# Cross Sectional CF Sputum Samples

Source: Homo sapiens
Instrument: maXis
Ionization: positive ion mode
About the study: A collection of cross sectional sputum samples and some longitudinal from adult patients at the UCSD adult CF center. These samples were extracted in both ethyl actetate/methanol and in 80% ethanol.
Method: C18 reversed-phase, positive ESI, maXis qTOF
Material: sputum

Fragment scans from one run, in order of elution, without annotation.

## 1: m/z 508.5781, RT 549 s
171.0179 94
194.1049 69
206.1062 116
224.1904 132
234.9734 70
254.2343 81
255.2814 60
256.2821 76
282.3154 83
302.0040 60
322.3381 117
331.2142 107
336.3570 70
337.9631 81
343.3015 69
379.2121 67
381.2934 155
382.2921 177
448.7150 65
492.2362 98
505.3778 98
508.5776 999

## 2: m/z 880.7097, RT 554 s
86.0821 160
177.0629 141
184.0620 999
226.9369 131
279.1009 131
283.0085 237
361.2616 145
370.1114 148
597.0988 134
604.5417 145
605.5580 150
606.5422 143
650.4896 131
709.4984 157
760.9122 143
768.5920 171
801.5754 143
810.5944 143
822.6178 143
822.6518 169
878.6881 270
878.8430 136

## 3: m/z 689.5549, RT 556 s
50.0286 78
124.0741 103
138.1190 91
184.0615 999
185.0674 109
189.0965 95
194.2045 80
219.0408 104
224.0474 82
279.1142 83
325.2175 90
341.3042 70
344.7762 91
387.2715 100
400.1856 82
480.5435 90
523.4706 78
551.3584 103
552.5213 119
576.2131 82
615.5331 82
671.3768 93

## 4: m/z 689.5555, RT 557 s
96.0747 122
104.0850 91
147.0030 151
176.0618 95
184.0643 999
184.0961 130
185.0663 106
219.1672 104
280.1248 106
280.2679 99
330.3136 73
340.7680 89
398.4534 100
399.1958 112
417.9477 85
473.9379 73
491.1293 95
508.2145 85
549.3387 118
549.4786 149
550.4949 100
589.5693 83

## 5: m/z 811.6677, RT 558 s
46.0377 27
85.0833 27
120.9547 50
146.9655 37
173.1326 27
184.0623 999
185.0666 101
204.0754 32
207.9891 319
337.2726 28
341.3000 29
577.3629 27
605.5460 31
606.5925 30
626.5184 29
627.5279 89
628.5252 42
629.5461 51
704.7194 29
726.5311 39
808.5817 44
809.5773 41

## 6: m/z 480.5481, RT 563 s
110.0652 136
134.9826 171
137.0788 119
150.9974 157
153.1180 121
176.0539 119
182.8985 112
184.8746 131
197.0964 124
217.0708 138
254.8208 112
261.1044 124
279.1076 169
297.8893 107
299.0502 105
300.8026 128
336.1452 150
337.0898 150
349.1752 128
436.5233 136
475.1678 105
480.5460 999

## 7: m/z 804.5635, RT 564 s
97.0849 79
107.0327 91
120.1264 84
131.0730 75
146.9725 133
184.0623 999
195.9928 75
233.0210 71
311.0915 79
449.8693 78
471.2345 92
473.9122 83
476.2216 77
496.3906 80
551.3351 74
595.3665 92
621.4739 94
622.4957 71
626.5208 70
746.4711 102
768.6038 106
800.6524 80

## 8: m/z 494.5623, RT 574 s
102.0504 110
134.0096 83
175.0266 140
178.8878 120
195.9704 85
214.9817 136
232.7509 85
237.0898 148
268.2878 150
295.1371 112
349.1678 108
367.2793 97
394.1991 122
398.9894 85
422.2423 95
434.5114 122
448.2010 81
491.2087 81
491.2880 79
491.3365 75
492.5282 93
494.5612 999

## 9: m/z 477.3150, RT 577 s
125.0494 224
134.9801 123
153.0407 643
154.0475 170
155.0502 116
165.0390 128
171.0630 189
190.0103 121
195.1084 128
306.1667 170
310.2605 116
331.8034 116
337.2574 116
365.1885 491
366.2002 119
366.2357 224
368.2624 123
412.8795 123
418.2846 165
458.3366 149
475.1889 154
477.3171 999

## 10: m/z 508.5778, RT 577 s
140.0521 54
168.0227 51
176.0484 45
185.8813 44
213.1199 49
224.0232 57
242.2754 56
242.8358 51
246.9830 43
251.1116 43
256.2807 53
284.7987 48
297.0387 49
307.1624 53
313.2581 47
315.1751 46
323.1267 43
381.3240 43
443.1811 44
464.5113 53
506.4140 44
508.5773 999

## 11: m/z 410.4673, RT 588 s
160.0160 82
163.1369 80
170.9867 99
176.0513 95
177.0023 93
182.0419 112
186.2151 125
192.0715 69
193.0703 114
214.2449 140
218.0768 92
232.2811 92
247.0646 95
301.1354 77
307.1873 103
313.2059 105
333.2831 88
343.1982 73
364.3518 97
371.1528 84
395.2419 101
410.4665 999

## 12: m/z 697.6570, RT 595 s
84.0521 59
86.0730 54
97.8957 61
177.1054 57
214.9672 54
218.9084 55
223.0546 61
228.1066 56
243.8472 69
279.7325 61
287.0851 57
337.9593 58
352.8253 56
357.1476 61
360.3180 999
361.1562 59
361.3196 228
362.3201 151
362.7901 63
363.2825 64
653.4547 72
681.5156 57

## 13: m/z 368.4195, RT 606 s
45.9770 45
103.9937 98
121.9264 66
135.0172 110
140.0509 80
148.0002 62
160.0259 92
175.0292 84
184.0968 84
184.8718 57
187.0923 38
199.9591 83
201.1021 77
254.2657 92
280.8506 65
308.1424 60
324.3207 96
333.7512 78
366.3235 71
368.4207 999

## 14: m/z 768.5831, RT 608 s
79.0360 60
86.0806 51
87.0294 51
120.9516 47
123.1039 47
124.9839 85
146.9669 82
163.9969 80
167.0376 54
184.0625 999
194.9905 50
267.1366 47
331.2034 49
352.1777 139
397.8430 55
462.2786 47
464.3154 47
585.5215 89
631.5014 51
709.5078 112
710.5156 107
768.5936 112

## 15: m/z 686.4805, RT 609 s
137.1162 150
175.9855 208
177.0791 161
184.0809 150
205.0760 163
221.9190 150
223.0901 215
229.0776 139
233.0751 212
233.1061 156
241.0954 136
244.1269 132
251.0816 592
254.2407 132
269.0936 999
270.0993 331
308.1432 199
322.9881 161
325.1617 744
326.1578 136
553.4987 150
626.4366 134

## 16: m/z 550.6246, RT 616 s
103.9918 104
124.9283 86
130.1642 111
133.0562 116
151.1369 88
162.0368 96
162.9872 93
164.1390 101
176.0546 101
182.1797 94
205.2452 81
210.1734 140
218.0827 101
240.0377 99
251.1688 93
267.2665 98
281.3176 124
282.2853 91
315.9562 106
336.0398 83
472.1570 94
550.6291 999

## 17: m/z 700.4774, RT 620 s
83.0634 118
124.9816 116
184.0616 632
228.1308 126
231.1374 162
265.1453 148
279.1346 150
294.1581 131
304.0215 139
320.1405 571
321.1433 133
322.1812 135
339.2758 126
340.2868 150
353.0419 133
437.1098 131
528.3152 122
640.4645 118
641.4583 124
681.0024 118
697.3838 124
700.4716 999

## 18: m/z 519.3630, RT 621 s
90.9606 112
102.0403 136
106.0496 136
113.0471 112
119.0740 108
132.9736 120
146.9934 104
158.9514 100
189.0172 108
208.8810 122
230.7776 106
256.2573 151
295.1047 126
399.1721 136
407.2380 405
408.2549 140
409.2236 118
451.1097 102
461.3573 112
480.5177 167
516.3541 116
519.3616 999

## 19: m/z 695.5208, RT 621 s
81.1141 111
134.0810 110
145.9900 85
160.1065 91
175.1214 99
216.9157 93
243.9248 91
246.1422 104
258.1415 104
274.1374 145
275.1365 184
275.1629 102
292.1700 130
302.1326 268
320.1436 999
321.1529 201
376.2046 121
394.2191 130
430.2785 87
506.3477 172
564.4490 88
649.5222 93

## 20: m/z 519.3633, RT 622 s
107.9540 89
109.0475 73
133.0721 65
161.1167 72
176.0572 66
190.0215 78
190.8939 65
204.0476 66
216.9155 77
218.9141 69
223.0306 73
273.1285 69
295.1069 117
311.2981 72
315.0942 68
333.1703 75
407.2368 413
408.2419 158
409.2394 66
445.9478 69
480.5150 243
519.3628 999

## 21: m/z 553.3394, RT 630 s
81.0533 77
103.9918 82
137.0696 75
142.9243 93
161.0413 67
216.9137 82
217.0359 69
254.0727 86
254.2787 69
282.3003 75
297.2793 71
297.3341 73
307.0934 81
359.2209 69
363.1653 74
439.2111 69
441.2178 179
497.2759 999
498.2838 264
499.2842 89
550.6257 381
551.6334 281

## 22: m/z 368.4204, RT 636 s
103.9897 81
104.9896 78
109.0849 100
137.1137 94
157.9628 65
160.0209 103
176.0524 78
198.0716 98
209.1108 87
224.0830 115
244.8477 62
249.1280 85
274.1480 60
282.3084 63
283.0906 75
283.2545 91
306.1740 66
311.1790 69
336.6593 65
342.2080 87
351.1356 86
368.4210 999

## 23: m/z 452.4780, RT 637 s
88.0581 94
109.0829 99
134.9872 89
138.1073 103
147.0030 133
148.0196 112
149.0591 90
172.0880 97
176.0537 101
200.1906 165
228.2235 229
256.2538 92
271.2624 99
301.8586 96
306.8075 89
307.2080 89
321.1184 106
327.3360 87
328.9025 87
356.1902 128
377.1667 92
452.4787 999

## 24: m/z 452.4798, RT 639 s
162.9872 77
170.9530 85
176.8886 79
196.8553 112
200.1899 88
203.0552 106
212.2274 135
217.0916 101
228.2221 80
242.2760 77
254.1994 77
255.0559 95
256.2575 96
257.2673 77
260.9377 79
281.0976 98
283.2549 76
298.3084 93
339.0677 102
374.0732 95
408.1750 128
452.4807 999

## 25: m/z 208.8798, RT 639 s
80.0307 141
83.0398 100
84.0376 119
84.0667 102
109.0207 113
118.0479 63
121.0609 121
124.0698 204
125.0794 128
128.0475 117
138.0863 111
139.0764 95
139.9452 50
140.0299 141
148.0752 199
149.0488 143
150.0532 999
151.0576 97
167.0864 87
173.0100 91
190.0903 126

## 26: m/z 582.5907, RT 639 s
112.8443 116
131.9852 113
132.0902 103
184.9775 113
208.8754 91
242.2853 103
253.9111 95
256.2511 93
281.2911 93
282.2727 999
283.1177 116
283.2754 170
284.2802 103
299.2992 203
311.3056 120
337.1048 130
351.3297 168
385.1776 122
417.3550 113
463.1979 105
524.2398 91
580.6741 95

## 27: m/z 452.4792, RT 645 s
80.9280 79
82.9257 77
88.0581 79
102.0726 79
158.9492 68
159.0317 61
175.1268 85
176.0551 68
177.1029 93
182.1037 74
200.1899 196
203.9854 70
227.0091 89
228.2235 199
255.0401 74
256.2549 93
326.3421 74
334.1694 98
370.2917 88
383.2644 94
408.4120 62
452.4799 999

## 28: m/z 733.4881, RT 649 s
109.0955 129
124.9817 119
132.0972 127
141.1497 119
184.0001 133
184.0620 987
201.0968 140
207.0921 346
233.0688 169
235.0864 117
279.0808 194
297.0920 294
342.9961 111
353.1507 131
355.1485 135
362.9276 115
415.9635 123
449.1365 117
470.8236 113
604.4331 113
673.4668 252
733.4848 999

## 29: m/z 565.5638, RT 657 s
90.9588 247
132.9724 190
134.9944 184
166.0858 384
226.9400 323
227.9388 187
254.2725 187
254.8112 184
261.0953 187
264.2604 602
269.9384 222
274.0202 187
281.2578 193
281.2873 368
282.2703 999
283.2792 263
299.3011 352
309.3190 222
310.3054 748
311.3046 384
320.8589 200
565.5674 216

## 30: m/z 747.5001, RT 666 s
120.9490 102
134.0072 140
162.0847 105
163.9936 126
172.9758 96
184.0616 836
205.0806 170
223.0920 125
234.0761 107
251.0819 361
252.0838 102
269.0962 657
361.2608 142
489.6763 100
575.3577 132
635.3620 167
684.5157 103
687.4753 192
688.4725 198
744.5363 368
745.5395 345
747.5009 999

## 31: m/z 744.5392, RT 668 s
133.0745 121
149.9293 128
159.0692 115
163.9991 142
175.0266 178
184.0632 715
213.1028 171
216.0907 138
218.9152 138
233.0753 127
251.0816 554
265.2583 140
269.0928 999
270.0909 259
321.1006 117
346.0397 119
381.2195 220
429.0917 130
588.1030 121
675.2711 119
742.5153 136
744.5361 276

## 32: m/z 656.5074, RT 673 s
114.0450 43
133.0539 43
134.9895 45
151.0590 88
161.0462 43
162.9846 45
177.9955 60
179.0577 265
179.1351 42
189.0390 41
197.0711 169
207.0594 93
216.9133 58
225.0668 999
226.0703 64
236.1216 44
243.0765 106
264.1157 67
544.3580 97
549.3424 73
589.0146 42
601.4415 69

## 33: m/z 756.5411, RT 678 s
108.0679 173
125.0506 142
184.0624 587
186.1122 136
197.0715 134
202.1525 173
206.8805 306
216.9142 142
226.9444 181
262.1692 149
281.0443 136
320.1437 306
323.2740 168
340.1706 134
341.0144 136
352.8929 147
478.6850 132
588.5136 203
696.5157 265
697.5291 160
754.4888 145
756.5394 999

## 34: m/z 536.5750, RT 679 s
100.1095 131
133.9798 175
149.0285 152
168.9727 160
169.0399 152
188.9872 135
224.1807 173
226.9402 158
280.2549 133
281.2909 137
282.2731 830
283.2742 291
284.2836 166
285.0006 131
285.2826 139
299.0560 331
299.3008 129
300.0511 274
354.3581 198
472.1699 145
492.5493 148
536.5760 999

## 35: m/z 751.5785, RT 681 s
101.0446 117
120.9537 117
147.0007 126
147.9955 126
163.9947 117
175.1205 128
184.0645 381
184.8801 119
188.8478 117
219.1055 126
226.9393 268
246.1355 192
259.9606 117
276.9532 130
295.8994 126
302.1289 217
320.1429 999
321.1389 217
322.1453 219
334.8492 138
450.2798 175
748.5302 149

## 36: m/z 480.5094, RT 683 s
90.9610 121
117.0777 123
130.1096 127
148.9255 157
162.9859 137
176.0591 106
182.8823 135
183.1512 123
190.0105 118
206.9774 106
216.9229 125
228.2196 225
238.2482 114
251.1118 129
257.2678 153
258.2691 161
259.9556 129
264.0939 118
284.2859 112
298.2977 112
310.1207 114
480.5115 999

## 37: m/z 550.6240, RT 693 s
90.9586 111
107.0346 115
134.0026 147
158.9489 115
176.0482 117
181.0398 125
184.8745 157
189.0388 115
216.9083 121
222.9386 121
230.1315 115
242.1178 133
250.9070 115
256.9258 119
268.2961 119
269.2686 147
282.3199 135
284.2758 137
354.8892 125
396.4161 119
435.2365 115
550.6223 999

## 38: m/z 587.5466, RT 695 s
79.0324 140
90.9606 136
103.9897 129
134.0004 138
139.0669 160
147.0030 131
148.9208 131
158.9539 124
161.0058 127
174.0365 136
226.9443 160
254.9034 136
294.1271 136
305.1974 151
310.8320 156
353.9763 131
390.0579 131
418.2893 127
474.3039 237
527.3984 138
530.3725 129
587.5471 999

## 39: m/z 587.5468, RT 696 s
90.8999 172
107.9500 131
111.1023 129
139.0692 138
153.8373 131
162.9857 247
195.1337 181
204.9831 154
216.9145 331
226.9412 195
233.0197 140
235.0708 147
242.8300 138
243.1151 147
262.8549 140
366.1563 168
400.7903 161
456.8149 161
474.3148 199
540.4434 165
551.8018 143
587.5455 999

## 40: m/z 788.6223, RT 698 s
122.0891 129
124.0752 260
124.9927 156
133.0700 142
162.0394 113
162.9847 150
176.0567 135
184.0614 999
186.0688 115
186.1095 146
216.9164 117
232.1449 127
233.0108 150
267.2536 129
302.9963 140
383.3462 117
427.9727 140
549.0087 115
606.5655 117
612.8583 123
649.4619 121
788.6246 127

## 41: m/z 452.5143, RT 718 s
80.9278 138
90.9566 215
103.9936 256
104.9854 190
132.9757 129
134.9870 195
160.0232 152
162.9843 144
167.0551 132
184.8851 158
188.9977 149
200.9383 201
203.9991 132
216.9081 235
218.9079 146
224.0380 138
226.9486 155
236.0589 149
253.1128 198
293.0502 172
340.9914 169
452.5138 999

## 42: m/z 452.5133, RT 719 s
80.9296 98
90.9585 83
103.9896 118
114.0512 76
119.9911 89
137.1112 71
142.9240 81
162.9818 74
210.0330 86
218.9109 103
228.2594 81
243.2728 71
246.9423 104
246.9892 81
253.9200 77
256.2951 88
267.0905 108
296.1554 71
352.1529 128
353.3477 86
375.1843 91
452.5132 999

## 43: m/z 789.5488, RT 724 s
75.0568 125
101.0825 147
124.0673 145
131.0592 125
154.0493 132
184.0601 850
226.9433 130
233.0097 186
281.0971 130
287.2364 130
297.0886 222
302.8920 147
354.1630 149
409.8790 130
439.8772 136
467.8509 127
473.8987 140
531.1572 149
736.5226 127
745.4565 138
786.5862 229
789.5512 999

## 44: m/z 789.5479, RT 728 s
83.0653 126
123.0841 130
145.0500 115
157.1088 114
158.9516 110
184.0627 511
190.0164 125
233.0125 119
245.9787 115
270.9683 112
279.0802 196
297.0887 125
324.9850 126
355.1597 125
382.7550 110
403.2701 112
412.9484 126
545.8602 123
607.5552 114
609.9832 110
786.5929 139
789.5453 999

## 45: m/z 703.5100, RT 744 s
158.9489 129
177.0895 148
181.0427 152
184.0635 353
190.1860 150
204.9973 143
211.0848 168
216.9123 127
218.9495 138
226.9417 143
285.0407 131
285.1246 150
302.9976 138
337.2668 166
344.2190 145
355.1854 134
355.2753 148
434.2877 131
591.3885 155
614.9757 136
700.4643 168
703.5112 999

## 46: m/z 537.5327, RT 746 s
80.9265 195
107.9499 165
121.0936 209
137.9788 184
139.0223 162
152.9533 167
162.0316 165
195.9621 187
200.1897 203
216.9135 187
228.2176 156
252.2600 159
264.2605 387
266.2645 159
276.9795 165
282.2708 999
284.2491 184
284.2876 338
284.3262 187
313.8816 198
344.2300 173
535.2751 170

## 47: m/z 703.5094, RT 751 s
90.9605 69
133.1548 69
181.0748 70
206.8888 89
216.9139 91
220.9485 75
226.9419 125
233.0148 97
272.0783 77
286.1427 84
302.0107 81
329.2307 71
337.2686 81
389.9441 70
462.2963 83
479.2623 123
572.6253 71
591.3806 280
592.3786 83
674.5172 85
700.6469 89
703.5130 999

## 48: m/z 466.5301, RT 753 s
80.9261 92
85.0833 79
134.9917 91
154.0444 82
164.0114 74
164.8272 82
192.0052 71
202.9812 74
203.0577 65
228.2175 86
242.2383 69
242.2722 168
243.2854 116
270.3135 65
270.9415 66
282.3117 88
283.9709 70
339.1624 78
375.2154 74
410.2896 64
450.5015 69
466.5303 999

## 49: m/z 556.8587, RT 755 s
90.9536 316
103.9898 301
134.9942 236
158.9891 291
170.1792 261
176.0528 291
176.9812 296
184.8747 276
195.0866 246
216.9126 999
222.9627 281
226.9434 507
249.0372 286
262.0016 281
270.9745 241
283.0742 291
299.1364 331
318.9528 276
367.2567 271
407.1674 271
493.7148 236
554.4343 336

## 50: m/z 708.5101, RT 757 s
134.9870 134
176.0517 145
190.0185 223
216.9115 256
218.9084 128
227.9450 153
260.9702 130
314.9632 128
375.1549 128
402.8952 128
439.2617 136
479.0509 128
495.2667 208
496.2646 128
497.2689 182
551.3266 654
552.3317 215
607.3925 539
608.3965 384
609.4035 204
663.4572 999
664.4590 223

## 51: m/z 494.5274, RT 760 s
158.9490 34
162.0469 34
176.0541 40
189.0501 47
210.2107 40
229.1498 45
243.2411 44
244.8324 54
252.8668 34
253.0407 37
256.2565 48
256.2989 35
270.2722 125
284.2914 57
293.1667 48
307.1839 47
350.2611 37
373.0511 36
403.2379 39
435.3077 35
487.5415 40
494.5285 999

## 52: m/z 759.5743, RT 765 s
86.0748 94
100.8987 85
101.0591 99
128.9421 98
146.9982 93
175.1201 90
181.0801 83
184.0607 212
190.0133 107
210.0721 86
216.9149 123
218.9084 86
226.9434 86
244.0396 83
253.0630 105
273.1845 88
417.2450 83
608.3923 93
647.4559 150
663.4632 109
699.0427 90
759.5760 999

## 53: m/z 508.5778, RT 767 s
80.9272 128
90.9587 106
112.0705 120
138.8934 124
176.0569 322
184.8801 118
185.8824 156
188.9735 122
193.0785 104
213.0912 104
254.2724 142
270.3007 214
271.3083 136
279.9520 154
282.3053 132
284.2794 118
286.2975 126
296.3229 114
324.9702 134
331.3334 110
464.5220 114
508.5775 999

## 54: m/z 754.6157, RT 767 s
125.0660 122
146.9673 119
181.0380 329
181.0695 111
189.0445 150
191.0589 102
216.9102 150
218.9078 159
235.0528 160
253.0615 999
254.0631 286
255.0685 107
271.0744 357
277.1848 106
325.2139 117
352.8878 185
383.2008 144
424.9264 107
457.0870 104
495.2927 140
607.3919 104
697.4573 235

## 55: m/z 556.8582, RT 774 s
80.9280 999
134.9889 838
150.9950 999
161.0108 720
162.0403 984
162.9820 764
183.0895 911
184.0106 881
198.8559 852
226.9425 808
253.0341 911
254.1295 881
288.2449 838
297.2002 808
312.3128 970
315.0168 970
349.1976 735
355.1367 940
432.0865 940
432.2560 808
516.4986 823
549.6092 764

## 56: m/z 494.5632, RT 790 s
90.9568 103
104.1133 75
160.0761 87
165.0570 66
184.8778 66
195.9564 72
216.9126 118
226.9452 72
240.2684 77
242.2415 108
242.2787 75
242.8375 100
243.1118 89
253.0308 100
256.2570 85
310.8268 105
326.9726 113
337.1627 93
373.2118 72
440.4944 82
459.8234 69
494.5610 999

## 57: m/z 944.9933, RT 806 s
148.9207 770
179.1111 650
199.1727 469
236.8968 578
252.1177 746
296.9292 565
336.8707 578
367.1381 686
406.2527 530
502.4942 469
576.4702 578
667.4209 867
741.7812 578
756.4660 445
761.7349 590
767.7159 686
810.8434 674
811.4888 457
824.4343 999
877.6058 578
898.8568 542
944.9811 950

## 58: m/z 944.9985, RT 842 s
112.0184 848
132.9720 407
192.0725 465
303.2330 523
337.1026 569
415.9731 697
621.9197 418
644.0350 395
657.1421 395
666.5572 383
672.6271 348
674.5670 557
710.9064 534
714.2654 523
733.6812 592
764.5841 453
773.3655 546
783.6877 534
804.7519 546
877.8761 430
909.4901 407
945.0037 999
